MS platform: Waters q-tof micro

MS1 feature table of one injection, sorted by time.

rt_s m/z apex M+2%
519 1025.920 1.9e3 -
519 722.510 1.8e3 -
519 973.892 8.5e3 26
519 914.852 4.4e3 -
519 880.838 1.9e3 -
520 1061.929 1.4e3 -
520 1010.913 6.3e3 -
520 1032.840 1.6e3 -
520 1062.944 2.6e3 -
520 1015.870 2.3e3 -
520 999.895 2.7e3 -
520 1025.924 1.8e3 -
520 947.877 1.1e4 -
520 935.878 5.0e3 -
520 850.818 1.6e3 -
520 987.924 1.4e3 -
521 1034.913 2.7e3 -
521 367.341 1.4e3 -
521 945.829 1.6e3 -
521 948.881 6.5e3 -
521 722.511 1.8e3 -
521 1016.873 1.6e3 -
521 367.337 1.5e3 -
521 722.507 1.7e3 -
521 936.887 1.6e3 -
522 930.801 1.6e3 -
522 910.866 1.5e3 -
522 664.450 1.9e3 -
522 1036.927 5.6e3 -
522 961.834 1.6e3 -
522 921.859 8.9e3 23
522 369.348 2.0e3 -
522 1063.944 1.9e3 -
522 964.826 1.6e3 -
522 1042.873 1.4e3 -
522 1058.867 1.4e3 -
523 1012.934 1.8e3 -
523 1057.846 1.9e3 -
523 972.895 3.1e3 -
523 1032.853 2.2e3 -
523 1031.831 2.1e3 -
523 1016.863 1.6e3 -
524 999.911 1.5e3 -
524 946.881 4.4e3 -
524 978.862 1.5e3 -
524 1083.875 1.4e3 33
524 1015.862 2.7e3 -
524 951.832 2.4e3 -
524 186.222 1.7e3 -
524 922.852 1.7e3 -
525 911.789 3.7e3 -
525 967.809 2.0e3 -
525 998.911 1.4e3 -
525 993.825 2.0e3 -
525 1063.945 1.6e3 -
525 383.329 2.0e3 -
525 1041.881 1.9e3 -
525 1057.857 1.9e3 -
525 977.852 1.6e3 -
525 952.833 1.5e3 -
525 890.854 4.0e3 -
525 1037.928 2.7e3 -
525 1025.934 1.5e3 -
526 895.817 4.0e3 -
526 1042.887 1.8e3 -
526 907.851 2.5e3 -
526 891.855 3.5e3 -
526 922.867 1.5e3 -
526 896.815 2.5e3 -
526 925.829 1.8e3 -
526 893.867 1.7e3 -
526 916.867 1.5e3 -
526 885.769 9.9e3 27
527 905.867 5.3e3 -
527 920.865 4.3e3 -
527 847.812 3.2e3 20
527 750.712 3.1e3 -
527 984.902 2.3e3 -
527 591.572 6.6e3 17
527 755.669 2.0e3 -
527 771.640 1.4e3 -
527 724.695 2.7e3 -
527 664.457 2.5e3 -
527 729.647 1.8e3 -
527 1062.946 1.4e3 -
528 781.683 2.5e3 -
528 879.835 2.4e3 -
528 920.890 2.3e3 -
528 879.869 1.9e3 -
528 859.750 8.5e3 22
528 879.848 5.7e3 29
528 821.793 4.7e3 22
528 890.844 2.5e3 -
529 776.729 4.5e3 -
529 664.449 2.2e3 -
529 894.851 2.2e3 -
529 829.761 2.0e3 -
529 1033.856 3.1e3 37
529 326.378 1.8e3 -
530 991.866 1.2e4 30
530 1027.936 4.1e3 -
530 1017.883 3.6e3 -
530 1007.842 9.7e3 28
530 1012.927 8.5e3 49
530 875.702 2.1e3 -
530 1117.984 1.5e3 -
530 854.775 6.4e3 22
530 967.859 4.2e3 -
530 984.878 2.0e3 -
530 722.510 1.9e3 -
530 1039.942 2.6e3 -
530 1116.998 2.2e3 -
530 921.831 1.4e3 -
531 1001.921 5.9e3 33
531 1116.988 1.9e3 61
531 1111.912 1.4e3 -
531 1095.929 1.4e3 -
531 1034.885 1.7e3 -
531 1038.943 3.8e3 -
531 1091.977 3.1e3 -
531 1014.944 2.5e3 -
532 939.836 9.1e3 -
532 1064.959 3.2e3 -
532 975.907 3.8e3 -
532 1090.977 3.2e3 -
532 941.849 2.2e3 -
532 956.813 5.5e3 -
532 186.225 1.8e3 -
533 940.841 6.5e3 -
533 722.512 2.0e3 -
533 989.929 1.4e3 -
533 1065.962 3.2e3 -
533 955.810 8.3e3 -
533 1059.873 1.8e3 -
533 1085.899 1.8e3 -
533 1069.903 1.4e3 -
533 937.891 1.4e3 -
534 1034.867 1.5e3 -
534 967.849 1.4e3 -
534 908.864 1.2e4 23
534 1085.887 1.7e3 -
534 1000.925 2.4e3 -
534 1018.895 1.4e3 -
534 913.819 5.8e3 19
534 929.795 5.4e3 26
534 974.919 2.5e3 -
534 949.888 2.2e3 28
535 1059.860 1.5e3 -
535 1059.874 2.0e3 -
535 708.511 1.6e3 -
536 288.922 1.4e3 -
536 1043.895 1.8e3 -
536 995.840 2.3e3 -
536 1060.891 1.6e3 -
536 326.377 1.4e3 -
537 974.911 3.7e3 -
537 918.885 2.0e3 -
537 979.865 1.7e3 -
537 923.842 1.5e3 -
537 923.877 1.4e3 -
537 914.797 1.7e3 -
538 893.885 1.8e3 -
538 722.515 1.7e3 -
538 1013.928 1.5e3 -
538 953.850 1.5e3 -
538 913.800 3.2e3 27
538 892.868 3.1e3 -
538 969.821 1.8e3 -
538 1059.880 1.4e3 -
538 1064.950 1.4e3 -
539 948.898 3.5e3 -
539 897.822 3.1e3 -
539 893.870 2.7e3 27
539 799.671 1.4e3 -
540 922.877 1.6e3 -
540 664.457 2.6e3 -
540 907.877 2.2e3 -
540 722.504 1.9e3 -
540 871.809 6.5e3 17
540 923.880 1.8e3 -
540 1017.931 1.7e3 -
540 774.662 1.6e3 -
540 866.853 8.2e3 21
540 1035.871 4.6e3 33
540 593.586 4.3e3 -
540 1038.933 2.8e3 -
540 849.826 1.8e3 -
540 778.739 2.7e3 -
540 1055.965 2.1e3 -
540 721.525 1.7e3 -
541 1019.898 8.0e3 25
541 752.722 5.7e3 18
541 1041.960 4.9e3 -
541 752.730 5.9e3 17
541 1093.990 5.4e3 -
541 757.683 4.1e3 14
541 773.657 2.7e3 -
541 861.746 5.9e3 27
541 1045.914 2.2e3 -
541 1012.920 1.8e3 -
